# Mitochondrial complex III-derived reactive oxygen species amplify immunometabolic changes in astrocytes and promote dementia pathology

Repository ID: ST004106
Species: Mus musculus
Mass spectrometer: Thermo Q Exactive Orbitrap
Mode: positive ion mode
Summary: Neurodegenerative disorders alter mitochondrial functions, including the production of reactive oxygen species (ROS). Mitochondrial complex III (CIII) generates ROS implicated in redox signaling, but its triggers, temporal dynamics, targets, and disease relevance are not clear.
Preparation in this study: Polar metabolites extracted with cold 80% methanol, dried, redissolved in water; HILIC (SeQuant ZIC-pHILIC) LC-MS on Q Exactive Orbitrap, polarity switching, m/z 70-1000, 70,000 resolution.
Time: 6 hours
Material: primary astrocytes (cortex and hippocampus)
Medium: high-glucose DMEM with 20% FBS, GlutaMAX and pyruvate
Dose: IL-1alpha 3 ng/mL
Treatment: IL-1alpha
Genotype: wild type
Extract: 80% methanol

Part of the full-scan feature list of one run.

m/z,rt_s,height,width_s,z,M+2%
507.130,540,8.1e4,15,-,-
389.057,540,5.6e4,16,-,-
121.065,540,5.1e4,15,-,-
407.077,540,4.9e4,17,-,-
488.099,540,4.3e4,16,-,-
138.091,540,4.3e4,52,-,-
293.071,540,4.0e4,12,-,-
266.068,540,3.9e4,15,-,-
217.154,541,2.8e5,15,1,-
173.092,541,1.8e5,11,-,-
206.102,541,1.1e5,13,-,-
267.127,541,8.5e4,19,-,-
527.126,541,6.0e4,6,-,-
467.118,541,5.6e4,10,-,-
104.079,541,5.6e4,13,-,-
244.079,541,5.4e4,10,-,-
487.062,541,5.4e4,28,-,-
278.035,541,4.3e4,18,-,-
407.051,541,4.2e4,11,-,-
284.046,541,3.8e4,22,-,-
228.097,542,2.9e5,10,1,-
144.048,542,2.4e5,26,-,-
181.028,542,2.3e5,170,-,-
208.081,542,1.4e5,125,-,-
206.087,542,6.2e4,34,-,-
528.123,542,5.0e4,16,-,-
301.016,542,4.8e4,27,-,-
123.079,542,4.5e4,15,-,-
325.132,542,4.1e4,21,-,-
241.049,542,4.0e4,19,-,-
427.054,544,1.5e5,28,1,32
244.094,544,6.7e4,11,-,-
450.057,544,6.2e4,15,-,-
172.152,544,4.1e4,50,-,-
547.083,544,4.0e4,16,-,-
329.077,544,3.8e4,21,-,-
392.033,544,3.7e4,21,-,-
510.066,544,3.7e4,22,-,-
285.042,545,4.2e5,28,1,15
156.102,545,6.3e4,17,-,-
187.036,545,5.4e4,7,-,-
308.046,545,5.0e4,27,-,-
445.052,545,4.1e4,11,-,-
488.064,545,4.0e4,10,-,-
391.037,546,3.8e4,13,-,-
161.092,547,6.1e4,12,-,-
385.043,547,4.4e4,16,-,-
509.043,547,3.6e4,6,-,-
357.212,549,9.5e4,16,-,-
177.087,549,8.8e4,14,-,-
226.021,549,4.1e4,36,-,-
244.129,550,5.5e4,10,-,-
432.008,550,5.5e4,25,-,-
264.017,550,4.9e4,26,-,-
313.018,550,4.2e4,23,-,-
152.037,550,3.8e4,10,-,-
361.083,551,1.1e5,14,-,-
165.057,551,9.8e4,30,-,-
131.081,551,4.1e4,41,-,-
157.061,552,1.1e5,13,-,-
118.081,552,7.3e4,9,-,-
182.031,552,5.2e4,31,-,-
165.060,552,4.9e4,26,-,-
184.056,552,4.1e4,47,-,-
350.017,554,7.7e4,33,-,-
118.082,554,6.7e4,10,-,-
181.031,554,5.9e4,25,-,-
100.112,554,4.4e4,39,-,-
87.044,554,4.3e4,15,-,-
204.123,554,4.2e4,41,-,-
308.025,554,4.2e4,38,-,-
115.086,554,4.1e4,50,-,-
307.029,554,4.0e4,15,-,-
176.139,555,3.5e5,34,-,-
165.058,555,1.0e5,38,-,-
345.026,555,5.2e4,18,-,-
112.076,555,5.0e4,35,-,-
308.007,555,4.7e4,30,-,-
119.083,555,4.1e4,33,-,-
304.050,556,8.6e4,20,-,-
165.043,556,8.0e4,32,-,-
227.087,556,6.9e4,28,-,-
313.000,556,5.7e4,30,-,-
249.069,556,4.5e4,25,-,-
324.026,556,4.2e4,20,-,-
282.068,557,2.9e5,18,1,17
197.089,557,1.0e5,11,-,-
203.102,557,5.1e4,13,-,-
247.078,557,4.6e4,14,-,-
132.065,559,1.6e5,16,-,-
118.090,559,7.6e4,36,-,-
347.067,559,6.0e4,19,-,-
263.023,559,5.7e4,15,-,-
203.015,559,5.6e4,19,-,-
241.041,559,5.1e4,18,-,-
194.048,559,4.7e4,19,-,-
224.112,559,4.2e4,31,-,-
363.099,560,2.2e5,14,1,16
385.081,560,9.3e4,14,-,-
118.090,560,6.3e4,36,-,-
349.047,560,6.0e4,14,-,-
471.104,560,4.9e4,13,-,-
147.076,561,2.0e5,11,-,-
309.041,561,1.9e5,37,-,-
300.103,561,8.4e4,10,-,-
201.087,561,8.4e4,11,-,-
118.082,561,7.2e4,29,-,-
369.049,561,7.1e4,19,1,-
422.161,561,6.9e4,9,-,-
351.026,561,6.6e4,19,1,-
369.061,561,6.4e4,22,1,-
429.069,561,6.3e4,22,1,-
328.072,561,6.2e4,18,1,33
303.032,561,5.9e4,18,-,-
493.073,561,5.5e4,11,1,44
262.077,561,5.0e4,18,-,-
127.086,561,4.8e4,141,-,-
330.051,561,4.8e4,22,-,-
155.081,561,4.3e4,41,-,-
387.134,562,1.6e5,14,1,14
409.103,562,4.9e4,11,-,-
117.066,562,4.6e4,30,-,-
322.085,562,4.4e4,11,-,-
256.069,562,4.2e4,6,-,-
221.042,562,3.9e4,14,-,-
127.050,564,2.1e5,11,-,-
289.056,566,7.2e4,18,-,-
327.038,566,3.9e4,19,-,-
128.953,567,7.8e4,32,-,-
457.111,567,5.4e4,14,1,-
330.973,567,3.6e4,24,-,-
329.006,569,8.3e4,36,-,-
243.983,569,3.9e4,29,-,-
150.112,569,3.7e4,33,-,-
247.003,570,3.1e5,35,1,-
243.108,570,3.9e4,15,-,-
389.015,571,5.0e4,29,-,-
276.144,573,9.8e4,11,-,-
165.001,573,5.0e4,16,-,-
248.169,573,4.6e4,44,-,-
262.977,573,3.8e4,35,-,-
103.086,574,2.7e5,45,-,-
159.076,574,8.0e4,25,-,-
307.012,574,5.7e4,11,-,-
158.165,574,5.5e4,45,-,-
153.050,574,3.7e4,31,-,-
247.140,575,3.6e5,14,1,-
225.021,575,1.8e5,17,-,-
427.054,575,9.9e4,11,1,25
367.033,575,8.7e4,10,1,-
260.171,575,5.3e4,14,-,-
174.087,575,5.1e4,14,-,-
487.062,575,4.7e4,11,-,-
183.043,575,4.5e4,11,-,-
786.162,575,3.8e4,11,-,-
148.097,576,4.3e5,36,-,-
233.063,576,1.7e5,16,-,-
388.057,576,1.6e5,12,1,30
390.036,576,1.3e5,12,1,27
326.056,576,1.2e5,12,-,-
450.057,576,6.7e4,12,-,-
328.036,576,6.3e4,12,1,-
409.030,576,4.5e4,10,-,-
345.051,576,4.0e4,9,-,-
401.214,576,4.0e4,10,-,-
266.035,578,1.5e5,12,1,-
188.035,578,9.6e4,10,-,-
322.999,578,5.8e4,10,-,-
407.052,578,5.1e4,10,-,-
344.133,578,3.7e4,12,-,-
190.107,579,1.9e5,19,-,-
244.066,579,1.5e5,15,-,-
280.043,579,1.2e5,11,-,-
301.016,579,1.1e5,11,-,-
405.072,579,9.8e4,10,-,-
386.077,579,7.9e4,12,-,-
282.040,579,6.4e4,9,-,-
231.145,579,5.8e4,11,-,-
169.133,579,4.5e4,36,-,-
230.139,579,4.2e4,35,-,-
246.181,579,4.1e4,11,-,-
529.073,579,3.8e4,9,-,-
383.103,580,3.2e5,12,1,10
203.040,580,2.8e5,11,-,-
323.081,580,2.5e5,13,1,-
307.025,580,2.3e5,10,-,-
304.056,580,1.7e5,10,2,-
443.124,580,1.7e5,11,1,19
390.104,580,1.7e5,7,-,-
273.107,580,1.3e5,15,-,-
212.568,580,1.1e5,8,-,-
383.115,580,1.1e5,9,-,-
198.089,580,1.0e5,12,-,-
394.087,580,9.9e4,7,2,-
481.079,580,9.3e4,10,-,-
219.026,580,8.7e4,10,-,-
342.043,580,8.5e4,12,-,-
467.072,580,7.9e4,9,-,-
395.087,580,7.8e4,7,-,-
143.018,580,7.4e4,11,-,-
